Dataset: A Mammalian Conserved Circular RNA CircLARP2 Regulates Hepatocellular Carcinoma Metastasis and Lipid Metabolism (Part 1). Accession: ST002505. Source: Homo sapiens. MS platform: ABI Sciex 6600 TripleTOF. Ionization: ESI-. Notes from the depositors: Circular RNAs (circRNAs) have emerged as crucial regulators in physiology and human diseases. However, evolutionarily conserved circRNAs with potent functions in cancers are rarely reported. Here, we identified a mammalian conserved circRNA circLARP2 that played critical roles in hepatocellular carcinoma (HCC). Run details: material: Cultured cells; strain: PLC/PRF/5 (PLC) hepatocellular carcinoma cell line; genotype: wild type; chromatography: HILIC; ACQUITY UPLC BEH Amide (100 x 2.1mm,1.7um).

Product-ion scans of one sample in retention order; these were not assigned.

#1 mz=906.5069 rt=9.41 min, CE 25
101.0238 (6), 146.9606 (39), 174.9558 (100), 273.1092 (6), 301.8985 (6), 360.0052 (6), 743.8824 (6), 860.6091 (9)

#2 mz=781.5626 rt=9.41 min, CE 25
253.2172 (45), 254.2214 (86), 255.2265 (59), 256.2334 (44), 257.2378 (39), 301.9007 (100), 402.9574 (35), 713.7924 (37), 721.5441 (41)

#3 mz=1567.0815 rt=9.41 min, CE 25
78.9581 (37), 152.9954 (47), 283.2651 (100), 284.2701 (20), 301.9544 (24), 327.2363 (24), 419.2572 (55), 420.2610 (28), 437.2685 (19), 747.4999 (43), 748.5200 (37), 796.4816 (19), 835.5357 (45), 1393.0018 (19)

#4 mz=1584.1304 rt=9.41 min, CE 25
183.7659 (10), 253.2185 (100), 255.2339 (57), 281.2497 (51), 301.9454 (19), 303.2340 (81), 320.1019 (8), 329.2517 (18), 716.5286 (26), 742.5401 (53), 766.5396 (53), 792.5584 (32), 1457.1381 (10), 1565.3904 (10)

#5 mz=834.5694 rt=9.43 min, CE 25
78.9582 (18), 152.9955 (46), 283.2660 (100), 327.2345 (22), 419.2584 (55), 437.2689 (21), 463.2285 (6), 747.5001 (32)

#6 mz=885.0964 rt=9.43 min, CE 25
78.9580 (13), 96.9687 (7), 152.9955 (29), 223.0013 (26), 241.0123 (95), 259.0244 (6), 259.2437 (8), 283.2651 (100), 297.0395 (14), 303.2339 (97), 419.2592 (47), 581.3116 (40), 599.3243 (10), 601.2810 (5)

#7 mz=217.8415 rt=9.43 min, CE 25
77.8382 (96), 78.3378 (90), 115.9310 (87), 203.7164 (100)

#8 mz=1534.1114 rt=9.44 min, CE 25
253.2181 (100), 255.2338 (21), 281.2496 (38), 716.5267 (44), 742.5425 (44)

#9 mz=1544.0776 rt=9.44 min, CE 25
78.9582 (11), 92.6729 (8), 152.9957 (11), 255.2342 (84), 281.2509 (12), 283.2437 (41), 327.2342 (100), 452.2838 (17), 455.7993 (9), 674.4833 (10), 759.9056 (8), 762.5126 (90), 1133.8380 (9), 1222.5905 (8)

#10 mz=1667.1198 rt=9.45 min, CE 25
78.9582 (6), 92.1756 (5), 150.0368 (5), 152.9962 (6), 181.2335 (5), 241.0125 (16), 283.2654 (21), 303.2332 (21), 419.2596 (9), 510.6958 (6), 651.1255 (5), 728.2533 (5), 885.5518 (100), 1048.4265 (5)

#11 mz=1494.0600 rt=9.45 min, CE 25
78.9581 (8), 140.0111 (6), 152.9956 (7), 196.0379 (6), 229.1968 (6), 255.2339 (82), 283.2434 (40), 327.2344 (100), 391.2279 (7), 452.2804 (20), 673.4843 (5), 674.4871 (9), 761.5221 (6), 762.5119 (86)

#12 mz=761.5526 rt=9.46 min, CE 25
78.9582 (36), 152.9954 (69), 255.2337 (84), 256.2372 (48), 281.2498 (32), 282.2529 (24), 283.2676 (13), 284.2685 (12), 391.2268 (44), 392.2305 (41), 409.2374 (17), 410.2411 (16), 418.2446 (10), 674.4875 (100)

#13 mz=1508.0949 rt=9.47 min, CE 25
253.2182 (100), 255.2338 (42), 281.2497 (7), 480.3091 (6), 716.5269 (86), 776.5431 (5)

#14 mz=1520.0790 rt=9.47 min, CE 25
78.9583 (8), 140.0111 (7), 152.9954 (9), 196.0379 (6), 229.1962 (7), 255.2339 (71), 281.2493 (23), 283.2434 (35), 327.2344 (100), 452.2798 (16), 673.4819 (7), 674.4833 (9), 762.5114 (70), 788.5255 (18)

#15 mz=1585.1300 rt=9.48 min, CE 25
253.2181 (100), 254.2209 (23), 255.2337 (58), 281.2496 (70), 303.2339 (90), 304.2372 (33), 329.2491 (25), 716.5305 (25), 742.5406 (42), 743.5439 (28), 766.5445 (36), 767.5490 (36), 792.5596 (23), 793.5590 (24)

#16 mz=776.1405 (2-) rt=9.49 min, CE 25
253.2181 (100), 255.2338 (43), 281.2509 (4), 480.3127 (5), 716.5269 (92)

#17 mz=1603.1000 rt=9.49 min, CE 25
112.9849 (100), 129.6492 (10), 174.2765 (11), 253.2181 (11), 325.4623 (11), 628.4836 (11), 673.3085 (11), 735.4836 (9), 767.2203 (11), 862.7137 (11), 1294.3362 (12), 1298.5818 (11), 1316.6594 (10), 1552.9655 (9)

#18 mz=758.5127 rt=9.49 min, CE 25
140.0118 (7), 229.1975 (9), 251.2024 (75), 253.2161 (6), 283.2441 (36), 327.2344 (100), 338.1332 (5), 430.2713 (7), 448.2875 (30), 464.3152 (7), 474.9406 (5), 595.5037 (6), 698.5195 (23), 758.5201 (29)

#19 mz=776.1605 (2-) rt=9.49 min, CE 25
253.2181 (100), 255.2338 (42), 480.3113 (7), 716.5269 (96)

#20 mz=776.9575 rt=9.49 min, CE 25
253.2181 (100), 254.2215 (9), 255.2338 (47), 256.2378 (4), 480.3091 (4), 716.5272 (27), 717.5294 (12)

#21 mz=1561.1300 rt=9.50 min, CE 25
253.2181 (100), 254.2214 (22), 281.2496 (92), 282.2531 (26), 478.2966 (4), 742.5428 (64), 743.5460 (63)

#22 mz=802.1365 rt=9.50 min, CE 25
253.2181 (100), 281.2496 (97), 742.5427 (52)

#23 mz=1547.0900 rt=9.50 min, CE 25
140.0116 (8), 196.0381 (8), 255.2361 (7), 281.2498 (93), 282.2518 (24), 283.2441 (38), 284.2472 (11), 301.8990 (8), 327.2340 (100), 328.2367 (38), 478.2959 (17), 479.2982 (10), 788.5275 (53), 789.5305 (63)

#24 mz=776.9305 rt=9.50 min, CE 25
253.2181 (100), 254.2214 (7), 255.2338 (45), 480.3123 (4), 716.5273 (28), 717.5305 (7)

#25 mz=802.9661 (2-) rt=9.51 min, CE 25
253.2182 (100), 254.2220 (10), 281.2497 (94), 282.2534 (13), 478.2975 (4), 506.3283 (5), 742.5425 (68), 743.5461 (32)

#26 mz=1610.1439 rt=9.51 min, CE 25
253.2183 (80), 255.2344 (22), 281.2496 (100), 285.2591 (4), 303.2341 (60), 329.2500 (51), 480.3105 (5), 506.3291 (8), 742.5408 (75), 792.5592 (81), 802.5608 (4), 818.5726 (7), 1159.4113 (4), 1367.6458 (5)

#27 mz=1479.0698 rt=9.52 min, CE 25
255.2337 (12), 257.2281 (14), 281.2495 (29), 301.2186 (100), 301.9006 (4), 302.2221 (32), 418.2761 (5), 436.2844 (16), 437.2885 (4), 687.5492 (10), 720.5023 (39), 721.5040 (30), 747.5231 (29)

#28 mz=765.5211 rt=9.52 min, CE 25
227.2025 (43), 241.2178 (69), 242.2210 (48), 255.2334 (80), 256.2368 (79), 269.2501 (30), 270.2533 (33), 284.2469 (23), 303.2341 (34), 327.2382 (20), 328.2365 (43), 329.2419 (28), 705.5304 (100), 765.5226 (29)

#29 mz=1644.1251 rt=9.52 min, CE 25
89.9843 (15), 125.4127 (15), 134.3316 (16), 161.1629 (15), 235.4982 (14), 241.0121 (26), 284.3217 (13), 303.2346 (17), 419.0930 (15), 713.8768 (13), 847.0229 (14), 885.5590 (76), 886.5559 (100), 1133.5732 (16)

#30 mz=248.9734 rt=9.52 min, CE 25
219.7592 (1), 248.9740 (100)

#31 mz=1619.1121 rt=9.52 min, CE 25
78.9582 (13), 152.9961 (12), 241.0126 (24), 279.2325 (13), 281.2485 (16), 283.2658 (20), 301.9009 (18), 307.2655 (13), 481.1357 (11), 678.1141 (10), 861.5529 (100), 886.5526 (11), 887.5672 (52), 999.0682 (12)

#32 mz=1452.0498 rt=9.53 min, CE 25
203.1814 (6), 257.2293 (18), 301.2185 (100), 418.2778 (5), 436.2829 (21), 720.4998 (59)

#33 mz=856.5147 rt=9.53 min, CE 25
95.9173 (6), 196.0378 (7), 281.2491 (81), 283.2439 (46), 304.2378 (15), 327.2349 (100), 478.2945 (19), 788.5289 (42), 796.5630 (14)

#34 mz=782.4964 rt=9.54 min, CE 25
152.9955 (41), 238.0173 (12), 255.2352 (39), 262.0111 (19), 281.2498 (13), 283.2643 (18), 301.9478 (25), 391.2277 (22), 518.2549 (31), 695.4664 (22), 782.5001 (100)

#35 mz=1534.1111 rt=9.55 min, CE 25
253.2181 (100), 255.2336 (27), 281.2495 (46), 716.5271 (48), 742.5425 (45)

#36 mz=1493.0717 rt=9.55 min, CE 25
78.9581 (43), 152.9954 (74), 255.2332 (100), 256.2369 (22), 281.2491 (54), 283.2652 (39), 301.9511 (43), 391.2271 (59), 409.2426 (21), 419.2591 (38), 673.4851 (96), 674.4866 (85), 760.5150 (63), 761.5172 (36)

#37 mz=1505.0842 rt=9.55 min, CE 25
93.3097 (6), 94.4695 (6), 127.7264 (6), 129.7086 (6), 152.9956 (10), 255.2360 (32), 281.2490 (95), 301.2182 (25), 301.8995 (8), 687.5470 (26), 746.5166 (9), 747.5213 (100), 762.1078 (7), 857.0864 (7)

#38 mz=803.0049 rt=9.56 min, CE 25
168.0426 (4), 253.2181 (93), 254.2208 (9), 255.2334 (6), 279.2331 (12), 281.2495 (100), 282.2532 (11), 478.2939 (4), 742.5424 (38), 743.5468 (15)

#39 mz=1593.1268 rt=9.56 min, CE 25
241.0124 (15), 253.2182 (100), 254.2207 (20), 279.2341 (21), 281.2493 (73), 282.2495 (17), 283.2424 (25), 327.2341 (70), 328.2364 (20), 742.5421 (57), 743.5461 (55), 774.5474 (66), 775.5514 (59), 861.5551 (51)

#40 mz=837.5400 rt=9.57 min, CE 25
78.9582 (40), 152.9955 (76), 283.2661 (100), 284.2704 (56), 328.2375 (22), 329.2475 (35), 330.2511 (24), 419.2583 (49), 420.2614 (40), 437.2688 (20), 438.2725 (17), 750.5186 (72), 777.5584 (27), 837.5491 (29)

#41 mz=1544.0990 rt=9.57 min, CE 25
78.9583 (24), 91.4261 (10), 105.8266 (9), 126.9597 (10), 133.5850 (9), 152.9956 (20), 281.2496 (100), 301.8875 (9), 417.2423 (49), 435.2547 (16), 439.1562 (9), 699.5001 (74), 786.5372 (53), 892.7988 (11)

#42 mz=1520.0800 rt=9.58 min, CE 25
78.9584 (11), 140.0116 (6), 152.9958 (8), 255.2343 (16), 281.2499 (92), 282.2545 (9), 283.2435 (41), 327.2343 (100), 327.2766 (6), 391.2256 (7), 478.3005 (15), 674.4906 (12), 762.5153 (15), 788.5252 (85)

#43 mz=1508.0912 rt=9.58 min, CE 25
253.2182 (100), 255.2338 (33), 281.2506 (12), 480.3122 (5), 689.5602 (20), 690.5679 (18), 716.5267 (79)

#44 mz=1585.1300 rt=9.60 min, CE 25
196.3528 (25), 253.2175 (99), 255.2337 (53), 279.2340 (26), 281.2494 (64), 301.9024 (37), 303.2343 (100), 304.2375 (42), 716.5280 (44), 717.5374 (43), 742.5455 (35), 743.5436 (35), 792.5579 (35), 793.5614 (44)

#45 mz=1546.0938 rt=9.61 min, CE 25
78.9587 (5), 119.5351 (4), 140.0116 (5), 196.0364 (8), 281.2500 (77), 282.2541 (6), 283.2446 (44), 327.2344 (100), 327.2763 (7), 478.2971 (17), 700.5001 (7), 701.5096 (5), 705.2615 (5), 788.5266 (78)

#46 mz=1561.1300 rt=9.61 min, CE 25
168.0428 (4), 253.2181 (43), 254.2207 (9), 255.2337 (35), 256.2368 (7), 279.2339 (100), 280.2374 (27), 281.2498 (50), 282.2529 (13), 301.9005 (4), 480.3139 (7), 742.5432 (81), 743.5457 (74)

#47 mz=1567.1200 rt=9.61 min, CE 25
213.9717 (12), 213.9943 (13), 253.2178 (100), 254.2210 (29), 255.2330 (29), 256.2361 (11), 283.2441 (23), 327.2342 (53), 328.2374 (17), 464.3167 (14), 716.5271 (40), 717.5315 (35), 774.5453 (50), 775.5484 (61)

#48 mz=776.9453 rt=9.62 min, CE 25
253.2181 (100), 254.2216 (12), 255.2338 (37), 480.3138 (4), 716.5270 (20), 717.5306 (11)

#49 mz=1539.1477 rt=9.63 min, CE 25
78.9584 (5), 168.0426 (7), 327.2350 (8), 689.5631 (100), 774.5517 (10)

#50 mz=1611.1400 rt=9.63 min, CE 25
91.4894 (27), 253.2166 (31), 255.2328 (41), 279.2342 (90), 281.2494 (79), 283.3898 (33), 301.8990 (74), 303.2344 (100), 329.2500 (26), 341.9836 (28), 742.5374 (59), 743.5516 (45), 792.5601 (69), 793.5568 (36)

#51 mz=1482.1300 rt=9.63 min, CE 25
78.9585 (7), 80.9935 (6), 96.0212 (5), 143.8753 (6), 168.0428 (15), 253.2191 (18), 689.5645 (100), 690.5670 (96), 755.9847 (8)

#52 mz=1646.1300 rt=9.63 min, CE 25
133.0436 (19), 150.2455 (21), 237.8048 (18), 241.0129 (37), 281.2474 (23), 284.3054 (21), 301.9487 (35), 307.2635 (30), 391.5994 (21), 466.2374 (21), 703.3696 (22), 807.4242 (23), 887.5687 (76), 888.5707 (100)

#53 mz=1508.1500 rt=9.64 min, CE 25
78.9582 (6), 168.0432 (13), 253.2173 (13), 255.2327 (8), 279.2340 (10), 281.2499 (6), 689.5632 (100), 690.5668 (82), 716.5302 (7), 742.5465 (6), 743.5441 (7)

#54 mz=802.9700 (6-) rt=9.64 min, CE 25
253.2183 (8), 255.2335 (10), 279.2338 (33), 281.2497 (9), 742.5425 (100), 743.5462 (31)

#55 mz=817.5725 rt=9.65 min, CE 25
112.9849 (100), 530.8369 (5), 689.5659 (7)

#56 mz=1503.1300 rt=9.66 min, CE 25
89.0237 (13), 101.0236 (9), 253.2184 (30), 255.2338 (39), 256.2367 (9), 279.2336 (100), 280.2370 (30), 281.2494 (38), 536.5095 (14), 537.5119 (10), 698.5594 (33), 699.5644 (21), 742.5414 (73), 743.5474 (71)

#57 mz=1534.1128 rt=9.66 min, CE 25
168.0428 (7), 253.2181 (100), 255.2336 (54), 279.2339 (71), 281.2493 (29), 283.2444 (7), 327.2336 (15), 480.3098 (8), 689.5615 (43), 690.5669 (35), 698.5565 (6), 716.5258 (60), 742.5420 (81), 774.5479 (18)

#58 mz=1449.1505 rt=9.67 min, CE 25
168.0429 (5), 180.1378 (4), 253.2184 (19), 254.2222 (11), 256.2377 (5), 281.2497 (8), 658.6508 (4), 689.5653 (100), 698.5546 (5), 836.3278 (5)

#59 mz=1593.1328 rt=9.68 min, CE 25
78.9583 (22), 253.2188 (53), 255.2342 (39), 279.2340 (99), 280.2375 (37), 281.2483 (32), 283.2428 (32), 327.2352 (100), 328.2391 (41), 742.5421 (79), 743.5441 (62), 774.5494 (77), 775.5495 (60), 861.5551 (22)

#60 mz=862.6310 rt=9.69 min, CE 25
89.0236 (32), 152.9954 (39), 223.0023 (22), 241.0124 (100), 255.2346 (22), 279.2341 (48), 280.2374 (32), 281.2498 (31), 283.2643 (28), 307.2649 (29), 327.2344 (54), 328.2378 (73), 329.2411 (29), 802.5692 (66)

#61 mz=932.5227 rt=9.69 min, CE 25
112.9848 (11), 146.9609 (27), 174.9557 (100), 338.7178 (6)

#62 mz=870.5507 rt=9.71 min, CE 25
112.9849 (100)

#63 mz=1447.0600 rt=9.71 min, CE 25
253.2180 (100), 254.2213 (26), 255.2336 (34), 256.2368 (8), 281.2499 (12), 688.4952 (27), 689.4993 (25)

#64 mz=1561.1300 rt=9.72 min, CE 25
253.2182 (41), 254.2213 (12), 255.2339 (36), 256.2361 (12), 279.2339 (100), 280.2367 (33), 281.2490 (45), 282.2524 (12), 301.9466 (15), 716.5242 (13), 742.5443 (66), 743.5468 (67), 768.5609 (9), 861.5576 (13)

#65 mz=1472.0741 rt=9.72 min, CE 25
253.2180 (100), 255.2338 (29), 281.2496 (13), 452.2828 (4), 688.4953 (40)

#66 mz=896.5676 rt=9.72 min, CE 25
112.9849 (100), 896.5717 (4)

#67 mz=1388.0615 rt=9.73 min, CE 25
253.2180 (100), 255.2344 (31), 281.2507 (10), 301.9003 (10), 688.4985 (49), 785.7836 (4), 1349.6121 (4)

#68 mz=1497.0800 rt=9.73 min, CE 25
140.0115 (5), 177.9400 (4), 253.2186 (14), 255.2334 (48), 256.2367 (12), 259.2452 (7), 301.8988 (8), 303.2340 (100), 304.2372 (33), 452.2837 (8), 634.0141 (4), 738.5080 (29), 739.5151 (30), 1453.8181 (5)

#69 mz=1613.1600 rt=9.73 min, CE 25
99.4732 (6), 130.5630 (6), 247.5860 (5), 279.2340 (100), 280.2375 (25), 281.2496 (65), 282.2534 (13), 301.9507 (9), 312.2973 (5), 497.5605 (5), 506.3253 (7), 768.5560 (61), 769.5602 (55)

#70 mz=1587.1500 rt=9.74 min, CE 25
112.9845 (4), 253.2176 (16), 255.2330 (19), 256.2366 (4), 279.2338 (100), 280.2372 (28), 281.2499 (39), 282.2531 (11), 742.5424 (30), 743.5457 (26), 768.5612 (28), 769.5626 (23)

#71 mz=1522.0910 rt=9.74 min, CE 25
140.0116 (4), 196.0381 (4), 213.7639 (6), 253.2186 (8), 255.2339 (43), 259.2444 (4), 303.2342 (100), 452.2791 (9), 738.5116 (49)

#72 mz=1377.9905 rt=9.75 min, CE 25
253.2182 (100), 255.2335 (29), 281.2496 (7), 688.4933 (38)

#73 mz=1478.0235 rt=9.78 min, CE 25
140.0122 (5), 253.2181 (9), 255.2339 (43), 259.2446 (6), 303.2337 (100), 452.2814 (11), 738.5145 (42)

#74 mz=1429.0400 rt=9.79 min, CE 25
140.0105 (5), 196.0378 (4), 253.2181 (29), 254.2211 (9), 255.2339 (50), 256.2372 (13), 259.2434 (6), 303.2341 (100), 304.2378 (26), 452.2796 (10), 688.4980 (6), 689.5046 (6), 738.5107 (28), 739.5146 (33)

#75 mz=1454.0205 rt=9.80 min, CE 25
140.0106 (7), 227.2014 (6), 241.2180 (6), 253.2180 (69), 255.2339 (40), 281.2496 (47), 303.2339 (100), 329.2488 (13), 478.2945 (5), 674.5184 (5), 688.4980 (7), 714.5087 (20), 738.5117 (30), 764.5212 (18)

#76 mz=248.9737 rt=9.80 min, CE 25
92.9449 (1), 248.9740 (100)

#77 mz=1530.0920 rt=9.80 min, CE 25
82.4931 (4), 140.0116 (4), 253.2187 (14), 255.2341 (43), 259.2433 (7), 281.2504 (12), 301.9040 (7), 303.2341 (100), 327.2379 (4), 452.2766 (7), 714.5110 (7), 738.5101 (44), 764.5315 (9)

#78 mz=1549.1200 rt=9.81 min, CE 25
241.2173 (21), 253.2181 (28), 255.2340 (37), 279.2346 (23), 280.2372 (14), 281.2493 (61), 282.2528 (18), 303.2343 (100), 304.2375 (23), 329.2509 (28), 714.5089 (12), 764.5231 (47), 765.5331 (35), 769.5605 (15)

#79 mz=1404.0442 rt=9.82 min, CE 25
253.2180 (100), 255.2336 (6), 281.2495 (47), 688.4954 (8), 714.5105 (36)

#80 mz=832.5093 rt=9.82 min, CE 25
112.9849 (31), 140.0117 (5), 255.2340 (11), 259.2435 (6), 280.2386 (7), 281.2491 (52), 282.2520 (4), 283.2577 (5), 303.2339 (100), 329.2497 (31), 478.3006 (10), 764.5239 (42), 772.5791 (7), 813.8782 (4)

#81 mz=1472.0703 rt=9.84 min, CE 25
196.0379 (4), 253.2180 (100), 255.2336 (8), 281.2494 (51), 688.4973 (6), 714.5103 (36)

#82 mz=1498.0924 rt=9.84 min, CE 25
253.2182 (100), 255.2351 (8), 281.2497 (74), 301.9489 (7), 303.2334 (22), 304.2393 (7), 450.2661 (4), 714.5095 (44), 739.5173 (5)

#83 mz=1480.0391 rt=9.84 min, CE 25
140.0109 (9), 227.2022 (6), 253.1884 (5), 253.2182 (100), 255.2341 (20), 281.2495 (84), 301.9020 (6), 303.2340 (88), 329.2509 (18), 478.2958 (6), 688.4966 (12), 714.5131 (31), 764.5271 (41)

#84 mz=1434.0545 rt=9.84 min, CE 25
253.2180 (100), 254.2218 (4), 281.2496 (59), 301.9012 (6), 714.5104 (51), 715.5038 (4)

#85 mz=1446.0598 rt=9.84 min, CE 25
253.2178 (100), 253.2469 (6), 255.2360 (8), 281.2496 (46), 688.4877 (17), 714.5113 (33)

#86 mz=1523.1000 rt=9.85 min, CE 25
241.2180 (13), 253.2186 (30), 254.2209 (7), 255.2335 (19), 259.2438 (9), 279.2352 (7), 281.2498 (54), 282.2535 (13), 303.2342 (100), 304.2373 (30), 329.2516 (11), 714.5182 (7), 764.5300 (30), 765.5320 (35)

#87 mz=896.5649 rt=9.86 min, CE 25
112.9849 (100), 229.9090 (7), 297.9567 (6), 822.1543 (7)

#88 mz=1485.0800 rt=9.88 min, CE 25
140.0108 (8), 193.9064 (7), 255.2350 (11), 281.2503 (41), 282.2534 (10), 303.2340 (100), 304.2369 (30), 343.8187 (6), 764.5296 (21), 765.5303 (24), 805.0881 (7)

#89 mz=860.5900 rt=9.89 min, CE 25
78.9579 (5), 112.9847 (9), 152.9955 (7), 229.1963 (4), 241.0130 (12), 279.2335 (17), 283.2416 (29), 327.2343 (100), 472.3243 (10), 490.3322 (25), 792.5410 (5), 800.5591 (50)

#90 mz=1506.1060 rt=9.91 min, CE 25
78.9582 (6), 241.2176 (12), 253.2176 (100), 255.2334 (22), 267.2342 (20), 281.2502 (46), 303.2350 (12), 329.2491 (29), 437.7088 (6), 464.3181 (8), 700.5333 (47), 714.5065 (8), 730.5418 (51), 790.5502 (11)

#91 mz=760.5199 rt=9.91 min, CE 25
253.2181 (100), 464.3161 (8), 700.5315 (31)
